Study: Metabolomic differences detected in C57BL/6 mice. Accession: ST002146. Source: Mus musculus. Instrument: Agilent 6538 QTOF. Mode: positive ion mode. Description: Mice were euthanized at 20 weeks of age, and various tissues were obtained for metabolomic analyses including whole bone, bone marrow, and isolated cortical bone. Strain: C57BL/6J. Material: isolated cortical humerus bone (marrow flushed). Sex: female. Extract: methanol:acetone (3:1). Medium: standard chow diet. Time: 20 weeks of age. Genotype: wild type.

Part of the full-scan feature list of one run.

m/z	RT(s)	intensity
103.127	11	1.5e4
294.932	14	2.1e4
150.123	17	2.2e4
108.077	17	1.3e4
362.924	23	1.1e4
261.128	27	1.1e4
565.324	53	2.9e4
550.620	53	2.3e4
368.417	55	2.5e4
609.355	55	1.4e4
472.353	59	3.7e5
554.454	59	2.2e4
487.353	59	1.9e4
697.402	59	1.4e4
625.385	60	3.4e6
581.354	60	2.6e6
537.333	60	1.9e6
604.438	60	1.8e6
648.459	60	1.7e6
560.407	60	1.5e6
493.306	60	1.3e6
576.401	60	1.3e6
460.262	60	1.1e6
851.391	60	1.0e6
415.208	60	8.5e5
516.380	60	7.8e5
532.379	60	6.0e5
449.279	60	4.5e5
119.082	60	2.2e5
641.358	60	2.1e5
405.255	60	1.7e5
597.336	60	1.6e5
400.334	60	1.1e5
428.328	60	9.5e4
553.308	60	7.1e4
103.952	60	6.2e4
268.205	60	6.0e4
130.155	60	6.0e4
230.245	60	5.7e4
683.385	60	5.3e4
426.351	60	5.1e4
444.324	60	4.9e4
281.133	60	4.6e4
135.077	60	4.5e4
372.238	60	4.0e4
515.353	60	3.8e4
595.340	60	3.7e4
559.378	60	3.7e4
214.248	60	3.7e4
432.231	60	3.6e4
556.437	60	3.6e4
512.404	60	3.4e4
139.109	60	3.2e4
600.460	60	3.0e4
105.951	60	2.8e4
651.473	60	2.4e4
551.314	60	2.3e4
575.408	60	2.3e4
471.326	60	2.3e4
510.430	60	2.2e4
274.271	60	2.2e4
528.406	60	2.2e4
509.284	60	2.1e4
282.277	60	2.1e4
728.415	60	2.0e4
807.416	60	2.0e4
107.081	60	1.9e4
258.275	60	1.9e4
823.364	60	1.8e4
538.511	60	1.7e4
640.363	60	1.6e4
662.437	60	1.6e4
791.427	60	1.6e4
324.241	60	1.6e4
358.222	60	1.5e4
212.140	60	1.5e4
361.229	60	1.5e4
357.255	60	1.5e4
618.412	60	1.4e4
463.267	60	1.3e4
300.283	60	1.3e4
741.426	60	1.3e4
507.284	60	1.3e4
570.446	60	1.3e4
402.347	60	1.3e4
443.327	60	1.3e4
614.474	60	1.3e4
416.328	60	1.3e4
590.420	60	1.3e4
430.382	60	1.2e4
331.204	60	1.2e4
389.243	60	1.2e4
484.379	60	1.1e4
353.223	60	1.1e4
669.410	61	2.1e6
437.190	61	1.8e6
620.428	61	1.7e6
245.133	61	1.4e6
713.437	61	9.4e5
124.086	61	4.0e5
100.109	61	6.5e4
676.493	61	6.1e4
150.123	61	6.0e4
103.074	61	4.9e4
632.467	61	4.2e4
170.114	61	3.6e4
771.439	61	3.6e4
621.538	61	3.2e4
692.598	61	3.2e4
603.404	61	3.1e4
588.436	61	3.0e4
162.123	61	2.8e4
369.379	61	2.6e4
393.219	61	2.6e4
572.433	61	2.6e4
223.150	61	2.2e4
152.102	61	2.1e4
815.470	61	1.9e4
735.330	61	1.6e4
112.072	61	1.5e4
226.152	61	1.3e4
303.135	61	1.2e4
242.277	61	1.2e4
318.294	61	1.1e4
664.453	63	1.9e6
289.155	63	5.2e5
757.458	63	3.8e5
438.187	63	3.7e5
685.386	63	2.1e5
136.110	63	1.6e5
720.515	63	8.7e4
530.303	63	6.8e4
284.203	63	3.0e4
148.110	63	3.0e4
267.175	63	2.8e4
616.459	63	2.6e4
137.110	63	2.2e4
647.432	63	1.9e4
867.369	63	1.8e4
184.094	63	1.6e4
505.172	63	1.4e4
147.100	63	1.4e4
549.201	63	1.4e4
371.159	63	1.2e4
456.361	63	1.2e4
122.095	64	5.7e5
488.290	64	1.7e5
453.164	64	1.5e5
544.411	64	2.9e4
500.384	64	2.1e4
134.093	64	1.9e4
273.126	64	1.8e4
495.146	64	1.4e4
264.075	64	1.2e4
313.239	66	2.2e4
708.476	67	1.2e6
102.127	67	3.1e5
729.410	67	1.5e5
312.230	67	1.3e5
764.539	67	4.2e4
231.117	67	2.8e4
736.510	68	8.2e5
628.336	70	1.2e5
688.513	70	2.0e4
660.478	70	1.6e4
108.077	71	1.9e4
176.025	72	1.3e4
752.509	74	4.5e5
773.440	74	5.7e4
243.117	74	2.7e4
780.536	75	7.2e5
670.599	75	1.9e4
630.614	75	1.3e4
604.438	76	1.3e6
520.506	76	1.5e4
538.511	76	1.4e4
588.529	76	1.3e4
311.198	76	1.2e4
668.592	76	1.2e4
400.250	78	2.8e4
732.542	78	1.9e4
706.469	78	1.7e4
648.459	79	1.9e6
192.155	79	1.4e6
174.143	79	5.9e5
356.256	79	1.1e5
156.135	79	9.6e4
175.150	79	6.4e4
342.205	79	2.9e4
444.272	79	2.9e4
649.610	79	2.3e4
298.220	79	1.8e4
231.080	79	1.7e4
662.473	79	1.1e4
116.106	81	6.1e4
474.252	81	5.2e4
134.113	81	5.1e4
267.056	81	3.7e4
262.196	81	2.5e4
600.460	81	2.1e4
794.522	81	1.7e4
533.101	81	1.3e4
824.562	82	4.5e5
393.219	82	1.9e4
326.210	82	1.4e4
114.088	82	1.1e4
838.542	82	1.1e4
321.123	83	6.1e4
275.107	83	4.9e4
817.457	83	3.7e4
706.497	83	1.1e4
692.488	85	1.3e6
669.410	85	4.8e5
685.386	85	1.1e5
488.298	85	2.4e4
664.560	85	2.2e4
418.076	85	1.5e4
370.241	85	1.5e4
303.135	85	1.4e4
265.076	85	1.4e4
319.132	86	6.5e4
386.230	86	2.3e4
192.020	86	2.2e4
776.568	86	1.2e4
204.118	87	7.1e4
333.182	87	5.2e4
440.060	87	1.7e4
287.059	87	1.3e4
214.136	89	2.7e5
628.336	89	8.2e4
363.155	89	3.7e4
257.097	89	1.5e4
555.085	89	1.4e4
421.196	89	1.2e4
347.164	89	1.1e4
868.586	90	8.5e4
289.036	90	6.9e4
736.623	90	3.0e4
708.485	91	5.3e5
737.520	91	2.7e5
729.410	91	1.1e5
174.010	91	4.9e4
713.437	93	6.1e5
160.132	93	4.1e4
195.117	93	2.2e4
840.558	94	7.6e4
660.478	94	1.1e4
861.487	96	2.1e4
391.188	97	1.3e4
773.440	98	6.9e4
465.222	98	1.3e4
757.458	101	6.0e5
752.509	101	3.9e5
173.076	101	3.7e4
217.103	108	1.1e6
884.587	109	2.9e4
509.252	109	1.4e4
435.215	109	1.2e4
796.533	112	1.9e5
438.194	112	1.4e4
801.487	113	5.4e5
825.571	113	4.9e4
753.492	115	2.0e4
239.142	116	6.8e4
284.203	116	6.3e4
175.016	116	1.6e4
197.001	117	2.1e5
203.011	117	3.1e4
912.615	117	1.4e4
407.182	119	4.0e4
429.163	119	2.0e4
175.021	119	1.4e4
553.275	120	1.2e4
845.516	123	4.5e5
218.982	123	6.2e4
261.128	124	3.5e6
138.101	124	7.8e4
434.250	124	6.2e4
110.031	124	3.1e4
136.013	124	1.3e4
797.515	126	2.4e4
153.039	127	8.1e4
328.230	128	3.1e4
135.001	130	5.0e4
473.193	130	2.4e4
283.172	130	1.8e4
438.194	130	1.5e4
550.620	131	6.2e4
451.212	131	2.7e4
522.586	131	1.1e4
102.088	132	8.0e4
885.572	132	1.4e4
277.118	132	1.2e4
889.538	134	2.7e5
456.264	134	1.5e5
120.101	134	5.6e4
203.051	134	4.8e4
517.218	134	1.9e4
522.594	134	1.1e4
305.154	136	1.8e6
233.061	136	2.1e4
841.537	136	2.1e4
432.267	136	1.3e4
195.107	138	2.2e4
104.990	138	2.2e4
137.106	139	2.6e4
977.594	140	3.1e4
351.180	142	3.5e4
372.252	142	3.4e4
495.231	142	2.0e4
251.170	143	3.0e4
369.425	143	1.7e4
478.275	145	1.6e5
933.562	145	1.0e5
368.417	145	5.9e4
312.359	145	1.1e4
107.965	146	8.1e4
324.241	146	1.3e4
349.176	149	1.4e6
350.184	149	1.9e5
243.936	149	3.8e4
454.276	149	2.3e4
327.197	150	1.8e4
123.088	151	6.3e5
365.153	151	6.5e4
270.975	153	1.8e4
212.140	153	1.2e4
226.948	154	4.4e4
234.976	154	2.0e4
158.959	154	1.6e4
212.997	154	1.3e4
523.310	154	1.2e4
522.300	155	5.8e4
230.245	155	2.8e4
214.248	155	2.3e4
416.278	155	1.6e4
372.238	155	1.3e4
539.262	155	1.2e4
394.206	157	2.0e5
500.290	157	1.3e5
508.774	157	2.2e4
453.164	157	1.3e4
226.152	157	1.1e4
508.280	158	4.1e4
388.249	158	3.2e4
498.309	158	2.8e4
497.812	158	1.7e4
130.155	158	1.6e4
993.566	158	1.1e4
104.104	160	2.8e6
202.987	160	9.1e4
476.292	160	2.6e4
316.980	160	2.0e4
371.219	160	1.6e4
393.206	161	1.2e6
395.208	161	3.9e4
411.178	161	2.9e4
407.014	161	1.7e4
409.178	162	3.0e5
181.007	162	2.3e5
471.069	162	1.3e4
313.048	165	8.6e4
371.159	168	1.1e4
110.031	169	6.2e4
119.032	169	5.7e4
196.982	169	5.0e4
559.140	169	2.6e4
174.998	169	1.9e4
212.951	169	1.3e4
140.103	169	1.3e4
137.041	170	1.3e6
291.062	170	1.9e5
159.025	170	1.9e5
530.287	170	5.1e4
307.041	170	4.6e4
329.018	170	3.0e4
427.105	170	2.5e4
415.250	170	1.8e4
519.823	170	1.6e4
538.277	170	1.5e4
449.087	170	1.4e4
432.274	172	7.9e4
437.227	175	1.0e6
453.201	175	7.3e5
506.290	175	2.0e4
152.115	175	1.5e4
460.307	176	1.3e4
166.128	176	1.1e4
218.962	177	2.1e4
138.101	179	1.1e5
369.379	179	1.6e4
371.159	181	1.4e4
124.086	183	8.6e5
205.063	183	1.4e5
476.299	184	5.0e4
227.048	184	4.5e4
552.302	184	3.7e4
244.072	184	3.0e4
560.292	184	1.4e4
139.104	185	1.1e4
